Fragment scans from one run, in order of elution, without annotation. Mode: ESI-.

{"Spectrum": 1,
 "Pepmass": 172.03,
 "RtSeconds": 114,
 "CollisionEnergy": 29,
 "mass_to_charge": [153.04, 153.96, 172.09],
 "relInt": [34, 100, 64]}

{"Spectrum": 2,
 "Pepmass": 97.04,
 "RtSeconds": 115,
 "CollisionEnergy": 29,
 "mass_to_charge": [52.77],
 "relInt": [100]}

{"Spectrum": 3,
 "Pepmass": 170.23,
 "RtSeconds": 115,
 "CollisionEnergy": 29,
 "mass_to_charge": [71.76, 151.89, 152.97, 153.88, 170.05],
 "relInt": [4, 49, 100, 5, 27]}

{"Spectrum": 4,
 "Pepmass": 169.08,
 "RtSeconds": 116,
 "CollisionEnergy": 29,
 "mass_to_charge": [150.99, 151.96, 153.03, 168.93],
 "relInt": [5, 100, 49, 20]}

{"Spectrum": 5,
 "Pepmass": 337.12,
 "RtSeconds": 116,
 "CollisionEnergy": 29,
 "mass_to_charge": [163.00, 191.00],
 "relInt": [7, 100]}

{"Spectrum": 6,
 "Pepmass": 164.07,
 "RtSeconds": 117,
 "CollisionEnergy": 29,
 "mass_to_charge": [146.83, 163.90],
 "relInt": [98, 100]}

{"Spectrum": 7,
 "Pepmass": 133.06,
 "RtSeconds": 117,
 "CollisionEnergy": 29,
 "mass_to_charge": [114.80, 132.92],
 "relInt": [5, 100]}

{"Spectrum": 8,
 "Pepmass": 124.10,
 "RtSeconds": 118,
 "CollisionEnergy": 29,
 "mass_to_charge": [61.68, 78.65, 79.58, 104.89, 123.85],
 "relInt": [100, 8, 79, 10, 22]}

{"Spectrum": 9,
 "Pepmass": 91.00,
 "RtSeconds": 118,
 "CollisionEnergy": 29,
 "mass_to_charge": [89.77, 90.72],
 "relInt": [10, 100]}

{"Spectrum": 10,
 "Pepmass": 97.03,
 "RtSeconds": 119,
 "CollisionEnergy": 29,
 "mass_to_charge": [52.58, 96.72],
 "relInt": [3, 100]}

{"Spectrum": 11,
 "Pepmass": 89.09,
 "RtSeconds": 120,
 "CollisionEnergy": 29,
 "mass_to_charge": [87.76, 88.69],
 "relInt": [14, 100]}

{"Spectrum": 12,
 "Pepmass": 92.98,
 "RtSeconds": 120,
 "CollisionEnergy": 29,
 "mass_to_charge": [71.96, 72.92, 73.99, 84.94, 92.79],
 "relInt": [1, 1, 1, 1, 100]}

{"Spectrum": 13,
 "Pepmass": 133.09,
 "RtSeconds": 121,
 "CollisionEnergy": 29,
 "mass_to_charge": [114.79, 132.83],
 "relInt": [3, 100]}

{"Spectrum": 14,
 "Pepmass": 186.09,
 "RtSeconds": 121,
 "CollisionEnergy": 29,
 "mass_to_charge": [124.90, 126.02, 166.99, 185.93],
 "relInt": [100, 6, 6, 12]}

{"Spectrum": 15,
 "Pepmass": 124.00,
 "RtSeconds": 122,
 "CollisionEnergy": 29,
 "mass_to_charge": [61.70, 79.61, 104.93, 123.92],
 "relInt": [100, 77, 6, 18]}

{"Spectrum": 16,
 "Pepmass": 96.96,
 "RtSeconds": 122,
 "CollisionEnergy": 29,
 "mass_to_charge": [52.75, 96.73],
 "relInt": [3, 100]}

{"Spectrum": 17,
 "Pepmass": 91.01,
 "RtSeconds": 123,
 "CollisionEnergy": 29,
 "mass_to_charge": [74.88, 76.93, 90.80],
 "relInt": [1, 1, 100]}

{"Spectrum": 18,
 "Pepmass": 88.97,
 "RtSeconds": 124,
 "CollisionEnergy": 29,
 "mass_to_charge": [58.91, 74.81, 88.77],
 "relInt": [1, 1, 100]}

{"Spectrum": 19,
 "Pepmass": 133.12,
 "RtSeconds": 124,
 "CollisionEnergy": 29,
 "mass_to_charge": [114.78, 132.88],
 "relInt": [3, 100]}

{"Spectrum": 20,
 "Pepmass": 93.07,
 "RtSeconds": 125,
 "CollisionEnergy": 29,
 "mass_to_charge": [91.83, 92.79],
 "relInt": [5, 100]}

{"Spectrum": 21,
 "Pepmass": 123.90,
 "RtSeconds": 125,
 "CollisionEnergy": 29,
 "mass_to_charge": [61.65, 79.65, 104.88, 123.94],
 "relInt": [100, 73, 9, 18]}

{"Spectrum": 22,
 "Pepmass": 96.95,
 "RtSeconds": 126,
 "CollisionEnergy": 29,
 "mass_to_charge": [52.70, 96.76],
 "relInt": [3, 100]}

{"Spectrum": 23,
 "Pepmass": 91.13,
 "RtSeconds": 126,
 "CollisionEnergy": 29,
 "mass_to_charge": [71.88, 72.93, 76.93],
 "relInt": [100, 57, 88]}

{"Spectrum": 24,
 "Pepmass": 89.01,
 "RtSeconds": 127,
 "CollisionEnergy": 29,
 "mass_to_charge": [87.74, 88.70],
 "relInt": [16, 100]}

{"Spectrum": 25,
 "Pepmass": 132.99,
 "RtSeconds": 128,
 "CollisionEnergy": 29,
 "mass_to_charge": [88.90, 114.74, 132.85],
 "relInt": [1, 4, 100]}

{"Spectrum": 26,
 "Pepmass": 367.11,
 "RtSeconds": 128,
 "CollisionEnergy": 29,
 "mass_to_charge": [190.89, 192.84],
 "relInt": [100, 6]}

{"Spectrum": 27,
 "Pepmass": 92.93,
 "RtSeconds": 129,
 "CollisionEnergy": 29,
 "mass_to_charge": [60.95, 61.95, 71.90, 90.88, 92.73],
 "relInt": [1, 1, 1, 1, 100]}

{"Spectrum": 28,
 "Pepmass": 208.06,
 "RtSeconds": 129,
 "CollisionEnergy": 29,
 "mass_to_charge": [119.10, 119.93, 121.00, 144.93, 146.00, 163.87, 164.97, 189.96],
 "relInt": [5, 19, 9, 4, 8, 100, 4, 7]}

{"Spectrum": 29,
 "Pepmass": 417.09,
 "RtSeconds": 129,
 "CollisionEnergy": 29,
 "mass_to_charge": [208.06],
 "relInt": [100]}

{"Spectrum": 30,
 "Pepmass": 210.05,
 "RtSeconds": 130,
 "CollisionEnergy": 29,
 "mass_to_charge": [119.94, 120.87, 121.87, 145.93, 147.03, 163.94, 164.92, 166.04, 190.96],
 "relInt": [11, 19, 7, 5, 8, 18, 100, 5, 7]}

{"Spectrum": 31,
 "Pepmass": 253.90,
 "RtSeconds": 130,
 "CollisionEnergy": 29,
 "mass_to_charge": [206.98, 207.98, 235.01],
 "relInt": [14, 100, 4]}

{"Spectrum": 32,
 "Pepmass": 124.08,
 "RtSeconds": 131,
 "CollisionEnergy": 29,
 "mass_to_charge": [61.81, 79.07, 79.72, 103.74, 104.85, 123.77],
 "relInt": [100, 9, 65, 6, 15, 25]}

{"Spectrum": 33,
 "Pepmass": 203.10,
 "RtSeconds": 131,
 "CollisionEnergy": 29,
 "mass_to_charge": [115.82, 141.84, 158.87, 159.98, 186.09],
 "relInt": [27, 10, 100, 12, 9]}

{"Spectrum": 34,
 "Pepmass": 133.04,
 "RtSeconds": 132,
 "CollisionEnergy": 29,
 "mass_to_charge": [114.86, 132.90],
 "relInt": [5, 100]}

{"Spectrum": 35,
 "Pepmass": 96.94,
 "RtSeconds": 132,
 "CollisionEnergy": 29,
 "mass_to_charge": [52.71, 96.72],
 "relInt": [3, 100]}

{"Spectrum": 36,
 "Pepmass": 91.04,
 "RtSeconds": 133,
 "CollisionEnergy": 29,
 "mass_to_charge": [70.89, 71.90, 90.82],
 "relInt": [1, 1, 100]}

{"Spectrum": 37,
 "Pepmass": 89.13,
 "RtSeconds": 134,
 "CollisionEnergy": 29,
 "mass_to_charge": [87.93, 88.77],
 "relInt": [17, 100]}

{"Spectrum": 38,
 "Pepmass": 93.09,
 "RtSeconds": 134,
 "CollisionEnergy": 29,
 "mass_to_charge": [61.98, 63.92, 73.88, 90.92, 92.77],
 "relInt": [1, 1, 1, 1, 100]}

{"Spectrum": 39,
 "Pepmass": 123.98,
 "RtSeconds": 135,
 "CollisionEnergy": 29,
 "mass_to_charge": [61.17, 61.81, 79.00, 79.75, 104.90, 123.99],
 "relInt": [6, 100, 17, 81, 10, 24]}

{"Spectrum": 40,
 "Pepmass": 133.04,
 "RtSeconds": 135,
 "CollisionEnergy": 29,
 "mass_to_charge": [114.87, 132.92],
 "relInt": [3, 100]}

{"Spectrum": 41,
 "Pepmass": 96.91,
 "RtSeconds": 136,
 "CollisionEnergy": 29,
 "mass_to_charge": [52.58, 96.75],
 "relInt": [3, 100]}

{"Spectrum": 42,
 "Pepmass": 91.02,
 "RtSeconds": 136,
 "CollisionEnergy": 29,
 "mass_to_charge": [89.73, 90.66],
 "relInt": [13, 100]}

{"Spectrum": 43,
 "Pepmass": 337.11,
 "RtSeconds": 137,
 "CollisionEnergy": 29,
 "mass_to_charge": [162.82, 172.98],
 "relInt": [5, 100]}

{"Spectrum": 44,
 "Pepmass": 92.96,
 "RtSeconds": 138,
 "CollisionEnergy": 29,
 "mass_to_charge": [73.94, 92.92],
 "relInt": [1, 100]}

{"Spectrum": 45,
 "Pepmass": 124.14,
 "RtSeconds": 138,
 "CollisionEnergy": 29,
 "mass_to_charge": [61.64, 79.08, 79.75, 103.93, 104.83, 123.94],
 "relInt": [100, 19, 57, 5, 6, 23]}

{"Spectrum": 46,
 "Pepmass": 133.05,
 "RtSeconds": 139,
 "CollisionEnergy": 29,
 "mass_to_charge": [114.80, 132.88],
 "relInt": [3, 100]}

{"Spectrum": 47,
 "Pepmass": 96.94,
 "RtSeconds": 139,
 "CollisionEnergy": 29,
 "mass_to_charge": [52.67, 96.70],
 "relInt": [3, 100]}

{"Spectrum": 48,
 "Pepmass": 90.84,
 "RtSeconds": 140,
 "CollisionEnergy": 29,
 "mass_to_charge": [75.90, 76.95, 90.84],
 "relInt": [1, 1, 100]}

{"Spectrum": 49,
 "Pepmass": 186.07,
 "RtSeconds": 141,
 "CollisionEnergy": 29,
 "mass_to_charge": [90.81, 91.89, 92.85, 121.87, 122.90, 123.93, 124.96, 141.02, 146.18, 146.95, 147.97, 166.02, 166.92, 167.96],
 "relInt": [16, 26, 21, 14, 14, 40, 31, 29, 13, 51, 51, 29, 100, 51]}

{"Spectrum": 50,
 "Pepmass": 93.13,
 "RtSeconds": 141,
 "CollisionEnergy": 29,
 "mass_to_charge": [59.90, 61.95, 74.93],
 "relInt": [44, 37, 100]}

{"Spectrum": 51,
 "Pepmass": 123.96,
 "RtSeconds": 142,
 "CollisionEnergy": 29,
 "mass_to_charge": [61.75, 79.24, 79.85, 104.74, 123.78],
 "relInt": [100, 40, 40, 14, 32]}

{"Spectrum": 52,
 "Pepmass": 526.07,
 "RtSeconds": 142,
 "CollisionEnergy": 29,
 "mass_to_charge": [406.08, 408.22, 465.97],
 "relInt": [5, 100, 14]}

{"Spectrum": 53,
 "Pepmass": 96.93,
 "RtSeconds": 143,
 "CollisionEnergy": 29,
 "mass_to_charge": [52.67, 96.82],
 "relInt": [2, 100]}

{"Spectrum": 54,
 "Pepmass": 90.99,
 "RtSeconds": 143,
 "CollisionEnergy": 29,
 "mass_to_charge": [89.92, 90.82],
 "relInt": [13, 100]}

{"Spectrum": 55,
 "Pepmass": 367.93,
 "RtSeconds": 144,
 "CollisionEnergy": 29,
 "mass_to_charge": [178.82, 190.83, 349.99],
 "relInt": [11, 7, 100]}

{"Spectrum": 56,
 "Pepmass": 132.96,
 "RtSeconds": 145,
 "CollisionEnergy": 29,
 "mass_to_charge": [114.76, 132.96],
 "relInt": [4, 100]}

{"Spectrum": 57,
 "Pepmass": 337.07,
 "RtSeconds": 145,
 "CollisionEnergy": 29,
 "mass_to_charge": [162.93, 172.99, 190.94],
 "relInt": [8, 12, 100]}

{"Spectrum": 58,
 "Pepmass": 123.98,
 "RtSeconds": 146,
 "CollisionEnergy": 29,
 "mass_to_charge": [61.74, 79.45, 104.88, 123.76],
 "relInt": [100, 87, 14, 24]}

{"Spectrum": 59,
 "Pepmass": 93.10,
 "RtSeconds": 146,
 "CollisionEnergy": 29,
 "mass_to_charge": [73.81, 92.70],
 "relInt": [1, 100]}

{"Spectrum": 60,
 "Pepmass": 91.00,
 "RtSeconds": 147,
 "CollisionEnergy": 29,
 "mass_to_charge": [89.97, 90.81],
 "relInt": [17, 100]}

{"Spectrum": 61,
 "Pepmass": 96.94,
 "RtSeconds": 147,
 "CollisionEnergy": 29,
 "mass_to_charge": [52.75, 96.68],
 "relInt": [3, 100]}

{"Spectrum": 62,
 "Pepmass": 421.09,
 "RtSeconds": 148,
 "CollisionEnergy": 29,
 "mass_to_charge": [277.11],
 "relInt": [100]}

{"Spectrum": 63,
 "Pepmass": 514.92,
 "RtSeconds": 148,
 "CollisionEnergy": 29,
 "mass_to_charge": [309.15, 471.05],
 "relInt": [4, 100]}

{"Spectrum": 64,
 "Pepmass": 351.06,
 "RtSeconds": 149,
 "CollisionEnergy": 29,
 "mass_to_charge": [112.92, 231.02, 248.94, 250.10, 333.10],
 "relInt": [10, 8, 100, 9, 23]}

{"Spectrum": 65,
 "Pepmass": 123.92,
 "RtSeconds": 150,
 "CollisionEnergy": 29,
 "mass_to_charge": [61.79, 79.58, 103.85, 104.92, 123.83],
 "relInt": [100, 89, 5, 7, 28]}

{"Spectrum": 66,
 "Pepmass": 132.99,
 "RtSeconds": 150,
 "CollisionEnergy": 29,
 "mass_to_charge": [114.86, 132.87],
 "relInt": [4, 100]}

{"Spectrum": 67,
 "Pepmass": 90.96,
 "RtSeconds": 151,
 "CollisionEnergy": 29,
 "mass_to_charge": [70.93, 71.88, 90.85],
 "relInt": [1, 1, 100]}

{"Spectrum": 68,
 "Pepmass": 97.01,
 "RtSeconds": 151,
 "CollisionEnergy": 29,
 "mass_to_charge": [52.74, 96.72],
 "relInt": [3, 100]}

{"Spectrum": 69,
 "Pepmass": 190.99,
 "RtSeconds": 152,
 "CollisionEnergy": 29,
 "mass_to_charge": [175.92, 176.78, 190.96],
 "relInt": [100, 10, 7]}

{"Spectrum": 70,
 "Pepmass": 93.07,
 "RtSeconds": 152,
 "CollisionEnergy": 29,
 "mass_to_charge": [59.90, 92.68],
 "relInt": [1, 100]}

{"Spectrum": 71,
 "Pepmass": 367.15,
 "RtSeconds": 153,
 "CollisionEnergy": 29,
 "mass_to_charge": [190.95, 193.04],
 "relInt": [100, 6]}

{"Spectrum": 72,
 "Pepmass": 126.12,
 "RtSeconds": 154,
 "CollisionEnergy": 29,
 "mass_to_charge": [124.90, 125.91],
 "relInt": [17, 100]}

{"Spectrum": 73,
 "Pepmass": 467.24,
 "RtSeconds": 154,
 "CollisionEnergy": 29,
 "mass_to_charge": [240.93, 242.04, 256.96, 409.13, 410.25],
 "relInt": [68, 5, 5, 100, 18]}

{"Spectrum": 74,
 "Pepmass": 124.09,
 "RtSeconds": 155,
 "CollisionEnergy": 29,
 "mass_to_charge": [61.74, 79.54, 103.83, 104.91, 123.95],
 "relInt": [100, 67, 6, 14, 49]}

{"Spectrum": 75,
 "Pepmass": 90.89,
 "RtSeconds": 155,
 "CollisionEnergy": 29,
 "mass_to_charge": [89.91, 90.73],
 "relInt": [18, 100]}

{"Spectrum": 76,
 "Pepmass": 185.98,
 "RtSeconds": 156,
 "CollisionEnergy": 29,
 "mass_to_charge": [89.83, 90.79, 91.82, 92.81, 115.95, 121.78, 123.92, 124.88, 140.85, 146.80, 147.98, 165.92, 166.94, 167.91],
 "relInt": [13, 13, 23, 15, 14, 14, 40, 26, 16, 31, 39, 24, 100, 42]}

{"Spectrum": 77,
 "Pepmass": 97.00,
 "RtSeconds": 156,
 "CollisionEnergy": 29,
 "mass_to_charge": [52.76],
 "relInt": [100]}

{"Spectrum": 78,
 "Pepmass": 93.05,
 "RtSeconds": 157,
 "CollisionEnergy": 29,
 "mass_to_charge": [60.94, 73.74, 92.71],
 "relInt": [1, 1, 100]}

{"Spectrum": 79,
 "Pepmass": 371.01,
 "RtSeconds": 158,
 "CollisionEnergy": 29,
 "mass_to_charge": [249.00, 250.08, 352.96],
 "relInt": [100, 7, 4]}

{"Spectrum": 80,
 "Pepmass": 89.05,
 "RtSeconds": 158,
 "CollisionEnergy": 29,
 "mass_to_charge": [58.94, 88.78],
 "relInt": [1, 100]}

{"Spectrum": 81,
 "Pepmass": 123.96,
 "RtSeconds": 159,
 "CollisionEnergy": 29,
 "mass_to_charge": [61.69, 79.54, 103.72, 104.77, 123.75],
 "relInt": [100, 65, 7, 8, 27]}

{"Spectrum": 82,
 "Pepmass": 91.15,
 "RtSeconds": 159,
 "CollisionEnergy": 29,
 "mass_to_charge": [73.08, 88.96],
 "relInt": [11, 100]}

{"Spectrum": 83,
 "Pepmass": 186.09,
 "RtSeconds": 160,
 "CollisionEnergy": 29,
 "mass_to_charge": [91.84, 92.79, 115.81, 116.88, 123.97, 125.06, 140.99, 145.89, 146.95, 147.97, 165.45, 166.22, 166.99, 167.87],
 "relInt": [23, 20, 14, 14, 50, 35, 18, 13, 40, 49, 16, 28, 100, 59]}

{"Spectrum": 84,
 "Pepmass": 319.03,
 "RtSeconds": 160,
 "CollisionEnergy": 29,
 "mass_to_charge": [137.87, 181.91, 182.94, 183.95, 257.01, 275.05, 301.15],
 "relInt": [100, 35, 9, 73, 6, 9, 7]}

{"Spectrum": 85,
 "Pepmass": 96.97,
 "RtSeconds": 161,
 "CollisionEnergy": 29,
 "mass_to_charge": [52.71, 96.88],
 "relInt": [4, 100]}

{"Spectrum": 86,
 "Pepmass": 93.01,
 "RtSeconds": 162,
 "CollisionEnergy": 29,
 "mass_to_charge": [60.03, 92.83],
 "relInt": [1, 100]}

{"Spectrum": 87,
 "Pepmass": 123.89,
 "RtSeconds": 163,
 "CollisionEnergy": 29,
 "mass_to_charge": [61.62, 79.13, 79.76, 104.75, 123.82],
 "relInt": [100, 20, 50, 13, 31]}

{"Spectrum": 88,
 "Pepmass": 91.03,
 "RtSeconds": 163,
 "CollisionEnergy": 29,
 "mass_to_charge": [70.97, 76.88, 90.83],
 "relInt": [1, 1, 100]}

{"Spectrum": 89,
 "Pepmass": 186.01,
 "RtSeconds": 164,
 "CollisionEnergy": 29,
 "mass_to_charge": [90.84, 91.88, 115.91, 122.85, 123.76, 124.89, 140.90, 145.90, 146.98, 147.92, 148.95, 165.96, 166.95, 167.99],
 "relInt": [14, 21, 12, 17, 35, 30, 20, 19, 38, 47, 14, 46, 100, 56]}

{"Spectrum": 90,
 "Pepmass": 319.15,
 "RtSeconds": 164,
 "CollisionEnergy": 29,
 "mass_to_charge": [137.87, 181.93, 183.05, 183.88, 257.12, 275.17, 300.98],
 "relInt": [100, 39, 12, 67, 6, 8, 8]}

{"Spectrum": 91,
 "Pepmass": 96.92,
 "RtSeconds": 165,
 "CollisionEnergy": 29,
 "mass_to_charge": [52.67, 96.84],
 "relInt": [3, 100]}

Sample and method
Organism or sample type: Nicotiana tabacum
Material: leaf
Method: LC-MS negative ion mode, Thermo LTQ
Strain: White Burley
Title: M-CMV infected Nicotiana tabacum
Repository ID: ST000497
